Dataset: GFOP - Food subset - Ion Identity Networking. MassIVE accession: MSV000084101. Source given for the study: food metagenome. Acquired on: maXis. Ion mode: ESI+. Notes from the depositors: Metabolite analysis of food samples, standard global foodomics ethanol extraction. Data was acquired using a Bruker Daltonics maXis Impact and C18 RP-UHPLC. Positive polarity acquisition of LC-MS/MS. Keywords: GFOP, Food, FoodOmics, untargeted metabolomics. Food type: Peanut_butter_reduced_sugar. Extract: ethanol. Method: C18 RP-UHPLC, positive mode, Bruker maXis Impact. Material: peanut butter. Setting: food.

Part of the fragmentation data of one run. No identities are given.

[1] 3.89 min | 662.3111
622.0265 13
368.2145 23
367.2110 100
350.2037 10
349.2011 48
332.1944 8
331.1905 46
321.2066 5
314.1858 8
313.1803 47
304.2003 4
303.1949 18
296.1692 3
286.1859 10
285.1852 39
275.2023 11
268.1784 5
267.1732 28
258.1966 3
257.1875 5
245.1528 3
239.1805 4
195.1036 11
167.0712 6
147.1184 5
137.0967 8
133.0504 3
111.0813 3

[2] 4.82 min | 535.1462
333.0947 5
332.0841 17
331.0825 100
316.0553 14

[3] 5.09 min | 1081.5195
1081.5184 100
1058.4933 2
1057.4811 2
885.4238 2
744.4360 3
743.4343 7
437.3400 1
362.0793 2
361.0737 9
343.0657 2
232.0921 2
231.0872 13
213.0786 1
171.0623 1
153.0548 9
111.0430 2
83.0515 1

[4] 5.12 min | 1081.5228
1081.5179 100
744.4530 4
743.4400 10
361.0735 11
231.0853 10
111.0437 3

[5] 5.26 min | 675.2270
365.1317 4
340.1293 16
339.1223 77
339.0675 6
338.1151 13
337.1082 100
283.0614 21
271.0574 5
205.0696 4

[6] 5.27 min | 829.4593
613.3732 9
474.3676 8
473.3645 20
471.3489 12
457.3532 6
456.3553 35
455.3533 100
454.3482 6
453.3360 21
438.3468 37
437.3423 86
435.3257 17
425.3439 10
420.3364 15
419.3312 42
407.3325 7
401.3253 8
397.3092 6
379.3026 9
249.1836 11
231.1749 10
219.1757 10
203.1759 7
177.1646 6
163.0591 13
159.0292 12
145.0501 14
141.0192 25

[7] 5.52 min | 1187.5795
631.3948 3
613.3793 2
474.3705 2
473.3615 5
456.3587 5
455.3504 9
438.3474 4
437.3413 15
419.3318 4
377.1438 5
341.1248 3
257.1040 3
239.0885 2
232.0902 11
231.0863 100
171.0647 34
163.0564 4
153.0552 7
147.0649 6
141.0154 3
129.0557 7
112.0474 4
111.0447 36

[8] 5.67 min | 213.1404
213.1383 38
198.1177 3
197.1096 3
135.0929 2
123.0858 6
122.0833 100
121.0758 13

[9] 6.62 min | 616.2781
609.1896 2
601.2707 4
540.0006 4
474.2055 2
473.2012 9
457.2328 19
440.2198 2
439.2216 29
377.2683 4
357.0589 6
338.2784 18
337.2741 100
335.0811 3
283.0190 41
265.0088 15
263.2383 3
261.0374 4
203.0560 5
195.0022 5
176.9934 5
155.0120 4
133.1039 2
123.1178 2
119.0847 3
109.1004 3

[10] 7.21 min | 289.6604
274.0158 14
270.9659 9
258.0412 10
256.0032 54
252.9561 12
240.0944 10
237.9940 15
232.9514 15
228.9775 20
217.9919 10
216.9796 28
214.9420 34
198.9659 20
196.9291 9
188.9234 13
184.0739 100
181.0243 11
180.9573 19
172.9519 11
167.0220 12
162.9466 11
154.9409 16
149.0139 25
136.9305 21
130.9998 28
124.9996 34
112.9885 15
104.1071 30

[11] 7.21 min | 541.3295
541.3280 18
539.3192 63
538.8195 5
522.3535 4
512.2917 5
511.7916 7
505.3514 6
504.3458 16
504.2735 5
486.2675 16
485.2636 100
475.2137 9
441.2336 3
342.6518 3
340.2937 4
339.2896 28
339.2203 3
337.2042 3
240.1003 3
216.9798 3
198.9690 3
184.0735 17
177.0043 2
158.9989 3
146.9812 14
105.1114 4
104.1073 54
86.0974 5

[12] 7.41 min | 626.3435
624.0379 37
623.3146 4
623.0323 100
622.0168 5
559.0256 4
541.0123 12
540.0091 3
478.9894 2
476.9996 3
473.2006 6
468.2988 7
467.2985 33
455.2944 4
450.2920 5
449.2873 22
443.2554 2
427.3043 3
413.9659 2
409.3006 2
283.0203 3
265.2530 4
242.1364 2
203.0536 5
188.0928 4
185.0369 2
184.0765 3
145.0484 3
127.0409 9

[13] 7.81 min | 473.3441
473.3459 100
449.1924 6
184.0743 12
120.0796 10

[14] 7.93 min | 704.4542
704.4560 13
604.5394 3
603.5403 4
409.2570 4
353.2314 3
185.0774 8
184.0732 100
124.9997 5

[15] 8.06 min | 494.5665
494.5676 100
337.2051 5
184.0731 12
140.0689 11

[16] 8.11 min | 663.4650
663.4636 100
622.0158 2
521.4242 1
271.3205 2
270.3164 2
185.0743 2
184.0743 21

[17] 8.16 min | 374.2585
374.2551 4
356.2183 4
355.2148 13
341.2000 4
339.2081 2
338.2079 17
337.2727 3
337.2056 100
320.2009 4
319.1949 17
263.2387 6
245.2246 3
243.1454 2
223.0484 4
206.1251 8
197.1211 6
175.1499 3
167.0225 17
161.1313 2
149.1357 2
149.0121 27
137.1320 3
133.1010 2
131.0016 22
121.1027 2
109.1016 3
95.0857 5
81.0702 5

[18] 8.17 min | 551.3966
393.2323 8
375.7635 2
375.2611 9
374.7593 44
374.2581 100
355.2169 11
338.2740 2
338.2068 12
337.2739 7
337.2056 59
320.1972 2
319.1955 12
269.1132 4
263.2375 8
243.1438 13
223.0480 3
206.1244 29
197.1209 27
184.0736 5
167.0235 9
149.0121 14
133.1023 3
131.0021 11
123.1148 4
109.1007 2
95.0857 3
81.0703 2

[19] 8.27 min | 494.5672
494.5664 100
492.3017 3
491.2983 3
184.0725 12

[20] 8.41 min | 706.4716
706.4700 9
704.4787 9
703.4753 15
504.3495 4
339.2844 4
185.0775 4
184.0735 100
124.9991 3

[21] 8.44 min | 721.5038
721.5078 100
719.5051 26
625.5150 4
578.5259 7
577.5249 5
504.3468 3
367.2514 3
308.2921 4
265.2524 4
184.0723 29

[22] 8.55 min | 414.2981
414.2986 100
397.3829 6
357.2248 12
340.2275 7
339.2225 41
337.2022 8
324.3192 6
321.2162 6
184.0729 15
163.0144 12
124.9977 6

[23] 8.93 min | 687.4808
687.4816 100
685.4667 10
684.4416 2
393.2662 2
391.2469 6
375.2538 2
351.2144 1
349.2029 2
336.2265 2
335.2216 10
185.0760 2
184.0736 13

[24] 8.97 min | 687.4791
687.4813 100
685.4623 13
392.2439 3
391.2439 4
375.2488 3
335.2119 10
185.0754 2
184.0728 33

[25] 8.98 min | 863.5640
808.5802 2
607.4927 2
606.5519 2
605.5433 9
604.5396 44
603.5338 100
601.5188 3
589.4803 3
507.4036 3
468.3710 4
467.3725 12
431.3314 2
430.3336 3
341.3035 3
337.2752 2
283.0198 5
267.2691 3
263.2381 5
184.0738 31
167.0875 3
166.0871 16
135.1181 2
120.0812 5

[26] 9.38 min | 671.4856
671.4840 100
669.9532 3
669.4474 6
668.4060 2
577.5134 2
576.5071 2
575.4993 2
375.2491 5
319.2235 2
184.0740 3

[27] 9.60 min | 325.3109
307.3190 40
306.3172 100

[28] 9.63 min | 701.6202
699.9801 4
699.4708 8
698.9705 6
698.4641 9
667.6094 3
666.6018 8
665.5966 18
604.5232 3
603.5359 5
602.5207 4
601.5206 5
532.4061 5
531.4067 5
491.3721 4
423.2735 9
402.3600 13
401.3535 29
385.3311 23
384.3268 58
367.2966 3
367.2491 33
355.3008 9
338.2780 2
337.2718 12
229.1440 7
185.0765 5
184.0732 100
117.0715 3

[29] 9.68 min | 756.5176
617.5090 4
616.5007 13
615.4976 29
600.5097 3
599.5018 9
277.2165 7
185.0782 3
184.0734 100
179.1427 3

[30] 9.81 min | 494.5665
494.5665 100
270.3162 1
242.2856 1
184.0747 1
